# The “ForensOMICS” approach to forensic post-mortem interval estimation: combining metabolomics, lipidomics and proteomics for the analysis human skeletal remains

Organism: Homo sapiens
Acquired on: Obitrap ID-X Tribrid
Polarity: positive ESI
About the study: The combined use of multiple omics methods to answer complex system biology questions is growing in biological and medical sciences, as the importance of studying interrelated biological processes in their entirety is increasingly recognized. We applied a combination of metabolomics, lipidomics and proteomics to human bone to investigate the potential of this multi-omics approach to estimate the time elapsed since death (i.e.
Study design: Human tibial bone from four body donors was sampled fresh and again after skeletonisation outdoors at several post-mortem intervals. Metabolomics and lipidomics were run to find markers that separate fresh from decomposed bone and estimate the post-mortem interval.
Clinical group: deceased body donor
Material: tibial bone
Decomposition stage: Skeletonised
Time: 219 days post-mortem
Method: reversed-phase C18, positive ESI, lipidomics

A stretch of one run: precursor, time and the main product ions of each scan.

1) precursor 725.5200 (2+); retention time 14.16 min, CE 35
133.0855 999
134.0888 180
139.7707 145
160.4771 152
164.9290 197
173.4572 840
173.4666 341
177.1117 352
267.3330 174
338.6728 176
340.1479 195
502.9245 187
763.8539 194
845.2030 174

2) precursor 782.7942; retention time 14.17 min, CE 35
85.1009 65
90.8749 36
123.1073 53
140.0153 57
258.2401 79
523.5083 999
537.4824 104
537.5230 315
537.5645 77
567.5533 76

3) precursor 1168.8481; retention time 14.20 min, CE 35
116.0899 597
123.0596 597
133.8867 667
138.8554 571
158.8384 691
168.9055 719
177.1120 715
200.7601 774
226.0083 759
283.9689 767
479.5307 887
830.3151 999
1072.0846 983
1152.8281 970

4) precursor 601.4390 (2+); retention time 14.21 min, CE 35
133.0854 378
134.0890 76
173.4579 999
173.4674 237
177.1119 151
261.7898 94
303.0840 80
317.7729 77
325.1712 77
351.2145 80
415.2539 81
417.2609 94
427.2872 88
902.1129 93

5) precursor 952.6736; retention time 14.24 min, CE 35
128.0900 668
136.8255 565
150.1279 707
246.7446 744
271.9368 760
288.3604 861
326.7988 872
331.7492 884
389.8728 868
430.9624 854
431.8173 831
439.0477 999
462.3065 976

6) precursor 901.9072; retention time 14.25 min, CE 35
98.8692 144
119.8769 178
133.0856 999
136.0655 176
177.1117 563
202.7999 231
221.1377 295
253.8830 251
866.8629 655

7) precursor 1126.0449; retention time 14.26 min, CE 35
108.9299 501
109.1011 509
116.0875 524
127.0175 488
133.0854 999
158.1556 784
171.8160 734
218.0779 762
378.9307 956
499.9219 721
502.3926 774

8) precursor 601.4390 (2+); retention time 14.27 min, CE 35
133.0854 964
147.3407 204
147.3487 291
147.3589 545
147.3692 235
147.3785 242
173.4576 999
173.4669 300
177.1113 219
281.7273 155
417.2591 293
629.5495 201
709.1412 225
732.0962 174

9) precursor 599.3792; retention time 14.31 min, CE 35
89.0595 999
133.0857 547
163.1083 310
244.8623 324

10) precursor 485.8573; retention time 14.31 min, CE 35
89.0594 999
120.8850 330
133.0858 668
205.9274 310
258.0996 405
372.1761 354
377.3669 354
458.3473 326

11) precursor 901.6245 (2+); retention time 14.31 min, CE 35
163.7182 91
173.4571 999
173.4668 404
268.4538 102
390.3684 130
498.3900 142
603.5328 570
793.9853 114
1725.8755 137

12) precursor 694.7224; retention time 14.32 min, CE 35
89.0594 50
223.2233 22
287.7749 27
340.3587 28
413.7986 24
438.3406 30
510.5674 27
541.3786 23
626.7068 24
640.0831 26
694.7210 999

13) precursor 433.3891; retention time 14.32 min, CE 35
70.0766 351
73.0572 361
85.1010 530
89.0593 999
98.1026 381
133.0855 930

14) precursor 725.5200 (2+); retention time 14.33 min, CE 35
133.0855 268
134.0890 65
173.4599 999
177.1116 151
210.3025 61
273.4997 63
318.6687 59
345.5700 61
346.6915 61
366.6230 68
678.8862 66
727.0224 94
843.1742 65
980.8342 81

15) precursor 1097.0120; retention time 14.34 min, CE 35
105.0695 580
107.0852 999
109.1008 750
121.1008 879
123.1163 479
133.0854 416
133.1007 587
135.1165 921
149.1321 895
163.1478 578
282.7267 433
285.2471 400
398.3042 419
509.4879 446

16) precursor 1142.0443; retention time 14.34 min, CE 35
107.0850 526
132.8889 567
143.0320 572
149.1329 741
321.3090 793
380.9034 846
590.6179 862
802.9360 983
1039.6360 999

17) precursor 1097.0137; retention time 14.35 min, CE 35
121.1009 632
133.0858 612
135.1167 763
136.1200 683
149.1319 922
163.1469 844
194.7970 725
195.1627 734
262.0869 855
453.2238 764
466.4664 972
616.3997 848
833.1849 977
874.5821 999

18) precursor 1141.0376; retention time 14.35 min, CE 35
109.1009 694
121.1009 452
133.0854 814
134.0394 339
142.8537 374
177.1113 805
208.1224 462
258.2469 460
313.3092 999
344.7651 521
396.9167 520
602.7216 543
823.6833 563
1123.7892 892

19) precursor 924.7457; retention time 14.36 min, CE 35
164.0826 120
165.0905 216
205.1216 36
430.3800 999
889.8703 45

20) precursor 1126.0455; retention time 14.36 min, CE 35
117.0904 450
133.0854 999
149.0761 408
177.1122 487
185.1292 499
190.8307 417
339.2144 525
353.9740 523
416.2363 508
490.5105 512
555.8854 640
843.8158 567
1108.8007 883
1126.0311 558

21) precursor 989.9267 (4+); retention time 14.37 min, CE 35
164.1387 55
171.7724 59
173.2607 54
173.4624 999
186.2500 56
209.0930 53
216.4787 54
230.1150 60
240.1675 53
281.6055 63
989.9178 84
1028.4802 63
1714.8717 67

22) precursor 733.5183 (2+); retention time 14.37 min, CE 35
147.3387 190
147.3487 195
147.3587 459
147.3679 187
147.3788 143
173.4605 999
232.2253 167
262.1736 139
283.9145 152
412.9379 141
420.0591 133
735.7522 562
941.6932 143
1458.7500 136

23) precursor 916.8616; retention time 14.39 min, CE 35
126.9777 371
139.0305 382
216.8233 618
292.8466 574
321.2497 476
386.6660 524
559.6861 613
645.5784 999
773.1861 568
786.6127 555

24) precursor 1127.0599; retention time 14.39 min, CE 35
107.0850 727
109.1008 881
121.1007 999
123.1167 677
149.1317 531
151.8153 453
161.9375 500
250.1187 516
326.1770 592
337.1083 502
601.4692 557
649.1277 575
675.8673 646
930.3185 712

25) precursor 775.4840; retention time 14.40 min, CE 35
89.0595 635
89.9991 357
90.0276 351
109.9550 489
111.0913 718
114.9090 525
133.0857 999
313.9472 764
396.3618 808
416.2101 889
704.7009 918

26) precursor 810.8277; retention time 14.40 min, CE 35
104.8690 34
136.1782 38
144.0824 45
355.3222 54
402.3812 56
537.4860 176
565.5545 999

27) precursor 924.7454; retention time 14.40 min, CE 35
164.0826 109
165.0904 242
205.1217 37
429.3719 41
430.3799 999

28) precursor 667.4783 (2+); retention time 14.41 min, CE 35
133.0858 102
154.9616 102
173.4606 999
259.1690 154
264.7548 100
270.3193 101
289.6791 109
321.0144 118
386.0981 123
474.2242 115
489.5446 112
535.5872 127
669.6160 321
669.7092 482

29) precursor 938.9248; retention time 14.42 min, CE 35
95.0852 482
96.9591 219
103.9777 176
142.9595 254
172.0943 296
211.1794 295
327.1202 382
403.8547 325
527.4968 370
557.0750 332
593.8992 338
622.2167 349
722.6846 454
904.8907 999

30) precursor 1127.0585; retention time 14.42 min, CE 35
109.1010 918
121.1008 797
123.1164 918
135.1165 985
149.1319 911
163.1473 999
236.9978 783
264.0785 819
273.7091 820
285.7079 772
390.2411 772
504.2157 812
624.5383 827
711.8965 903
